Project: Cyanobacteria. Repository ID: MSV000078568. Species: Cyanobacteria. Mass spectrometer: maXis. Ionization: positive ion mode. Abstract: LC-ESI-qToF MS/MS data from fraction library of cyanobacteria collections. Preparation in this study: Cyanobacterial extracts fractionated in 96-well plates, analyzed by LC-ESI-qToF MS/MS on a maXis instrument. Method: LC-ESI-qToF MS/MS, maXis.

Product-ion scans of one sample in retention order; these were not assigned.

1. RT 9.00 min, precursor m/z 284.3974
98.959 → 864
151.911 → 661
172.168 → 882
200.204 → 1000
202.893 → 644
209.113 → 678
214.216 → 712
228.233 → 882
248.245 → 593
265.174 → 627
265.265 → 813
268.303 → 797

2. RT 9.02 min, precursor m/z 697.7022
103.038 → 137
123.116 → 149
147.120 → 157
218.986 → 157
223.133 → 160
226.951 → 154
242.926 → 154
244.075 → 128
257.241 → 149
280.174 → 134
284.262 → 128
288.920 → 210
305.910 → 160
312.298 → 230
313.273 → 268
319.171 → 143
328.130 → 137
397.190 → 140
397.329 → 143
401.229 → 169
413.197 → 166
430.918 → 198
441.206 → 1000
442.214 → 516
462.877 → 152
476.329 → 178
497.303 → 706
498.309 → 146
524.391 → 149
550.422 → 128
557.850 → 128
582.809 → 134
651.452 → 149
662.442 → 140
665.497 → 175
695.442 → 175

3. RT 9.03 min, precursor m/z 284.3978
116.101 → 552
130.119 → 1000
133.095 → 592
144.134 → 618
165.086 → 474
200.204 → 513
241.245 → 671
244.059 → 474
265.251 → 605
266.286 → 500

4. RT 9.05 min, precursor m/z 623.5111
163.127 → 199
188.099 → 163
190.096 → 152
207.101 → 181
226.951 → 246
239.115 → 181
259.217 → 159
298.922 → 141
314.281 → 149
365.196 → 159
371.216 → 185
387.202 → 159
436.223 → 149
449.235 → 275
450.286 → 170
455.715 → 141
463.222 → 228
464.219 → 152
477.229 → 446
478.232 → 424
479.237 → 145
504.246 → 232
533.263 → 279
534.243 → 141
535.230 → 482
549.233 → 149
550.254 → 1000
551.260 → 844
552.259 → 210
553.274 → 156
568.498 → 196
579.287 → 156
583.603 → 141
620.471 → 239
620.498 → 319
621.504 → 159

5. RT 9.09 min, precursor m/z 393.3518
88.955 → 714
149.024 → 492
167.177 → 651
176.154 → 809
191.919 → 587
224.074 → 651
279.160 → 698
312.312 → 714
322.046 → 809
343.323 → 571
350.186 → 683
356.725 → 778
365.930 → 826
368.702 → 1000
375.310 → 698
378.339 → 556
390.093 → 556
391.123 → 556
391.215 → 841

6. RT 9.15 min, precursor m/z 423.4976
114.004 → 768
123.079 → 929
133.098 → 822
137.136 → 911
176.966 → 857
302.160 → 982
312.006 → 1000
313.273 → 733
324.202 → 768
335.101 → 750
337.136 → 786
337.173 → 697
339.717 → 947
353.189 → 929
392.202 → 911
407.346 → 643
420.277 → 625
421.246 → 625

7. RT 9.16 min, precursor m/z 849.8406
119.051 → 194
195.171 → 175
255.107 → 162
277.185 → 166
295.132 → 166
301.082 → 226
313.269 → 255
315.110 → 290
345.162 → 159
351.223 → 162
359.959 → 166
369.145 → 201
375.217 → 191
383.253 → 175
389.099 → 169
441.170 → 185
497.311 → 614
498.310 → 405
569.327 → 449
570.333 → 217
575.278 → 226
578.379 → 159
597.284 → 204
625.352 → 175
628.446 → 169
665.390 → 210
666.398 → 233
685.468 → 159
720.446 → 306
723.442 → 182
761.457 → 290
763.448 → 162
831.507 → 185
832.526 → 315
846.489 → 169
847.515 → 1000

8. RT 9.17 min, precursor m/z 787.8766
86.062 → 305
95.083 → 323
161.092 → 287
163.149 → 323
183.063 → 287
197.975 → 341
215.102 → 293
226.950 → 494
230.155 → 280
233.107 → 280
235.098 → 280
257.187 → 305
263.184 → 280
281.185 → 421
296.296 → 274
313.272 → 1000
331.193 → 311
371.157 → 299
396.227 → 280
405.200 → 268
415.202 → 274
430.912 → 427
466.527 → 348
467.375 → 476
468.379 → 268
513.383 → 317
581.009 → 268
611.469 → 738
628.436 → 287
629.475 → 500
641.355 → 293
721.461 → 268
773.525 → 348
784.543 → 323
785.360 → 323
785.416 → 372

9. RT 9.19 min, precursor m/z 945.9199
228.054 → 341
258.056 → 415
299.066 → 407
319.096 → 1000
338.933 → 348
344.143 → 415
385.255 → 489
463.147 → 415
477.157 → 392
520.395 → 348
535.164 → 704
547.234 → 755
548.469 → 333
555.322 → 392
557.325 → 341
577.208 → 348
583.276 → 348
612.395 → 363
621.280 → 459
629.365 → 341
659.359 → 504
660.361 → 504
666.921 → 341
669.472 → 482
675.352 → 459
689.343 → 578
726.419 → 341
731.385 → 889
732.374 → 637
741.371 → 363
745.404 → 415
759.414 → 422
795.531 → 385
843.480 → 578
874.501 → 348
943.993 → 378

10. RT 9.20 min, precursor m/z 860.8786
95.083 → 117
145.052 → 129
187.112 → 124
187.153 → 129
195.139 → 121
313.273 → 510
315.026 → 126
315.102 → 328
329.115 → 155
337.177 → 136
373.108 → 386
387.229 → 138
391.217 → 119
464.828 → 126
466.536 → 163
497.306 → 461
569.333 → 238
584.353 → 129
585.272 → 121
598.710 → 129
613.362 → 301
623.376 → 155
625.347 → 354
629.355 → 206
629.472 → 138
665.388 → 1000
666.391 → 214
719.443 → 323
720.430 → 119
737.400 → 158
747.424 → 119
777.440 → 335
778.447 → 151
831.516 → 206
832.541 → 121
843.507 → 119

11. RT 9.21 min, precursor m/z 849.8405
149.128 → 205
154.126 → 205
157.050 → 239
169.099 → 218
181.071 → 218
185.041 → 321
185.136 → 222
202.166 → 261
254.162 → 222
261.108 → 214
263.215 → 222
277.175 → 248
301.094 → 346
311.936 → 214
313.274 → 398
314.275 → 316
353.972 → 244
373.104 → 543
384.186 → 214
401.134 → 222
461.232 → 209
479.088 → 231
494.553 → 209
497.308 → 842
498.318 → 432
569.324 → 462
575.389 → 209
583.336 → 286
593.296 → 244
665.390 → 1000
723.441 → 282
761.450 → 368
762.445 → 372
831.526 → 222
846.502 → 235
847.524 → 889

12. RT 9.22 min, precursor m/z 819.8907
95.060 → 462
129.073 → 710
135.077 → 624
165.092 → 495
219.093 → 441
226.952 → 559
231.140 → 441
252.876 → 505
273.044 → 516
299.111 → 495
301.179 → 570
313.269 → 430
333.214 → 473
338.278 → 559
359.251 → 591
387.245 → 527
397.177 → 462
432.331 → 462
453.369 → 462
490.160 → 559
494.571 → 484
497.300 → 505
542.196 → 527
550.895 → 505
567.271 → 602
639.363 → 452
651.413 → 688
669.416 → 495
718.846 → 495
736.303 → 441
785.306 → 452
799.560 → 495
805.569 → 462
815.513 → 720
816.363 → 559
816.576 → 1000
